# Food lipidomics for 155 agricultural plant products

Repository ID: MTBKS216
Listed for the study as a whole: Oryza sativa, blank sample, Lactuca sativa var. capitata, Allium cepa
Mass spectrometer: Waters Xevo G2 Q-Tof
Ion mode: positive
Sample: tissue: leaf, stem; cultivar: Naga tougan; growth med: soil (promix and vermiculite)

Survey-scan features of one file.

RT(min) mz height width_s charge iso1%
8.83 1007.8873 3.7e2 2 - -
8.84 673.5916 1.1e3 5 - -
8.84 954.8542 9.7e2 2 - -
8.84 732.6604 6.9e2 4 - -
8.84 712.4972 6.7e2 5 - -
8.84 674.6057 5.7e2 2 - -
8.84 758.5456 5.4e2 2 - -
8.84 538.4409 3.6e2 3 - -
8.84 1080.9054 3.5e2 3 - -
8.84 716.5147 3.3e2 5 - -
8.84 712.4798 6.2e2 5 - -
8.84 853.8031 5.4e2 2 - -
8.84 170.1525 4.0e2 2 - -
8.84 779.7699 3.6e2 3 - -
8.84 930.8590 3.5e2 2 - -
8.85 967.8384 1.5e3 7 - -
8.85 969.8422 6.5e2 2 - -
8.85 190.9581 5.6e2 3 - -
8.85 993.8647 5.5e2 5 - -
8.85 1280.3597 4.7e2 5 - -
8.85 171.1523 4.3e2 5 - -
8.85 1027.8523 3.9e2 4 - -
8.85 142.1257 3.6e2 3 - -
8.85 188.9616 6.2e2 2 - -
8.85 129.1020 5.8e2 4 - -
8.85 1063.9176 4.4e2 3 - -
8.85 955.8491 4.2e2 4 - -
8.85 427.3676 3.9e2 2 - -
8.85 968.8463 1.8e3 4 1 50
8.85 891.8104 1.5e3 5 - -
8.85 736.7733 8.1e2 2 - -
8.85 139.1242 6.8e2 2 - -
8.85 929.8202 6.3e2 3 - -
8.85 392.2877 4.4e2 2 - -
8.85 932.7634 3.9e2 2 - -
8.85 301.2193 3.5e2 3 - -
8.85 785.7434 3.4e2 2 - -
8.85 766.7640 3.2e2 5 - -
8.86 1005.8380 1.3e3 5 - -
8.86 823.8258 1.0e3 3 - -
8.86 690.5122 9.4e2 3 - -
8.86 151.1176 7.9e2 2 - -
8.86 750.7305 6.8e2 4 - -
8.86 994.8638 5.9e2 8 - -
8.86 780.5594 5.6e2 5 - -
8.86 792.5738 5.4e2 1 - -
8.86 695.4607 3.6e2 2 - -
8.86 716.5255 3.5e2 2 - -
8.86 864.7728 8.3e2 2 - -
8.86 395.3731 6.5e2 3 - -
8.86 808.8080 6.0e2 4 1 68
8.86 749.6203 5.5e2 6 - -
8.86 920.8212 5.4e2 3 - -
8.86 940.8353 3.3e2 2 - -
8.86 279.1626 3.3e2 4 - -
8.87 893.5428 9.6e2 9 - -
8.87 1064.9287 7.9e2 3 - -
8.87 149.0263 6.2e2 2 - -
8.87 855.7441 5.7e2 3 - -
8.87 838.7909 5.6e2 2 - -
8.87 158.1559 5.5e2 2 - -
8.87 751.7218 5.2e2 8 - -
8.87 721.7164 5.2e2 2 - -
8.87 750.6192 5.0e2 3 - -
8.87 167.0334 4.3e2 18 - -
8.87 688.4797 1.2e3 14 - -
8.87 735.7597 1.1e3 6 - -
8.87 190.9571 8.3e2 5 - -
8.87 794.8050 6.6e2 3 - -
8.87 1063.9278 4.2e2 5 - -
8.87 880.8253 4.1e2 4 - -
8.87 538.4487 3.4e2 4 - -
8.88 821.8048 1.0e3 8 - -
8.88 691.6314 9.1e2 3 - -
8.88 894.8147 6.0e2 4 - -
8.88 756.5454 5.7e2 12 - -
8.88 741.6941 5.3e2 3 - -
8.88 781.7905 4.8e2 2 - -
8.88 1024.9233 4.7e2 3 1 54
8.88 480.4835 4.3e2 3 - -
8.88 742.7075 4.2e2 3 - -
8.88 678.6189 3.7e2 2 - -
8.89 966.8576 7.7e2 3 - -
8.89 992.8862 6.6e2 7 - -
8.89 1004.8487 4.0e2 5 - -
8.90 736.7567 9.6e2 3 - -
8.90 920.8477 7.6e2 7 - -
8.90 904.8466 6.7e2 4 - -
8.90 750.7443 6.2e2 6 - -
8.90 765.7801 5.4e2 4 - -
8.90 1216.3988 4.5e2 3 - -
8.90 947.8446 4.5e2 3 1 46
8.90 966.8148 1.1e3 4 - -
8.90 114.0899 4.5e2 11 - -
8.90 780.5522 4.3e2 2 - -
8.90 880.8078 4.0e2 5 - -
8.90 1219.3935 4.0e2 7 - -
8.91 831.7628 4.4e2 5 - -
8.91 866.8018 3.4e2 15 - -
8.92 890.8072 7.6e2 7 - -
8.92 946.8436 7.1e2 3 - -
8.92 562.5265 6.4e2 2 - -
8.92 392.2832 5.7e2 5 - -
8.92 793.7441 4.6e2 5 - -
8.93 537.4379 9.8e2 10 - -
8.93 128.1048 5.4e2 3 - -
8.94 882.7678 7.9e2 6 - -
8.94 677.6123 5.3e2 9 - -
8.94 780.5599 3.9e2 11 - -
8.94 721.6726 3.7e2 4 - -
8.96 734.6717 1.1e3 5 - -
8.96 155.1182 8.0e2 10 - -
8.96 893.5310 5.5e2 6 - -
8.96 427.3815 4.6e2 7 - -
8.96 697.5900 3.9e2 5 - -
8.96 892.5138 3.5e2 12 - -
8.99 395.3667 1.4e3 10 1 37
8.99 423.4022 1.1e3 9 - -
8.99 932.8555 5.0e2 11 - -
8.99 974.8622 4.8e2 9 - -
8.99 897.7331 4.6e2 10 - -
8.99 892.5368 4.5e2 7 - -
8.99 916.8358 4.4e2 8 - -
8.99 710.4581 3.9e2 8 - -
9.01 838.7754 1.1e3 5 - -
9.01 822.7725 9.2e2 11 - -
9.01 279.2316 5.3e2 7 - -
9.01 1010.9087 5.1e2 7 - -
9.01 865.7919 3.3e2 6 - -
9.03 930.8502 1.6e3 6 - -
9.03 952.8300 1.5e3 9 - -
9.03 907.7726 1.5e3 8 - -
9.03 479.4828 1.2e3 8 - -
9.03 831.7725 1.1e3 9 - -
9.03 946.8770 1.0e3 7 - -
9.03 1018.8908 6.7e2 8 - -
9.03 869.8129 5.6e2 6 - -
9.03 890.0551 5.0e2 9 - -
9.03 748.6708 3.5e2 8 - -
9.03 883.8421 3.5e2 6 - -
9.05 758.7014 6.2e2 6 - -
9.05 834.8045 5.1e2 6 - -
9.05 894.5508 4.8e2 11 - -
9.05 796.8142 3.9e2 6 - -
9.07 822.7926 9.8e2 8 - -
9.07 766.7657 8.7e2 8 - -
9.07 183.1503 7.1e2 12 - -
9.07 868.8324 6.3e2 8 - -
9.07 818.7789 4.5e2 7 - -
9.09 190.9561 6.9e2 7 - -
9.09 882.8347 5.2e2 7 - -
9.09 864.7824 5.1e2 7 - -
9.09 970.8556 4.1e2 5 - -
9.09 879.6066 4.0e2 15 - -
9.09 142.1265 3.6e2 12 - -
9.10 872.5859 9.5e2 6 - -
9.10 706.6327 6.6e2 9 - -
9.10 779.7790 3.5e2 6 - -
9.10 547.5083 3.2e2 7 - -
9.12 706.6517 1.2e3 6 1 43
9.12 809.8492 9.1e2 3 - -
9.12 1024.8895 8.6e2 3 - -
9.12 690.5099 6.0e2 5 - -
9.12 766.7762 5.8e2 2 - -
9.12 852.8048 5.5e2 2 - -
9.12 865.8017 4.1e2 2 - -
9.12 824.7833 3.7e2 7 - -
9.12 973.8774 3.4e2 4 - -
9.12 807.8252 1.3e3 6 - -
9.12 139.1241 7.1e2 5 - -
9.12 972.8545 6.1e2 3 - -
9.12 155.1219 4.4e2 2 - -
9.12 864.8236 3.5e2 12 - -
9.13 808.8345 1.7e3 7 - -
9.13 128.1093 9.1e2 3 - -
9.13 190.9599 8.0e2 14 - -
9.13 791.7673 5.1e2 4 - -
9.13 758.5770 4.5e2 2 - -
9.13 873.5901 3.6e2 2 - -
9.13 987.8521 3.4e2 3 - -
9.13 207.1586 3.3e2 4 - -
9.13 537.4430 9.3e2 11 - -
9.13 714.6700 8.0e2 4 - -
9.13 942.8381 4.4e2 1 - -
9.13 155.1116 3.6e2 5 - -
9.13 882.8771 3.5e2 3 - -
9.13 715.4993 3.5e2 7 - -
9.14 751.7766 1.4e3 6 - -
9.14 893.5415 9.2e2 7 - -
9.14 767.7893 6.7e2 2 - -
9.14 907.5172 4.6e2 2 - -
9.14 795.8391 3.6e2 2 - -
9.14 409.3823 1.6e3 9 1 39
9.14 836.8567 5.4e2 2 - -
9.14 1024.8705 4.9e2 2 - -
9.14 114.0960 4.1e2 4 - -
9.14 748.6993 3.9e2 4 - -
9.14 170.1579 3.5e2 2 - -
9.14 111.0923 1.1e3 11 - -
9.14 945.8661 6.6e2 4 - -
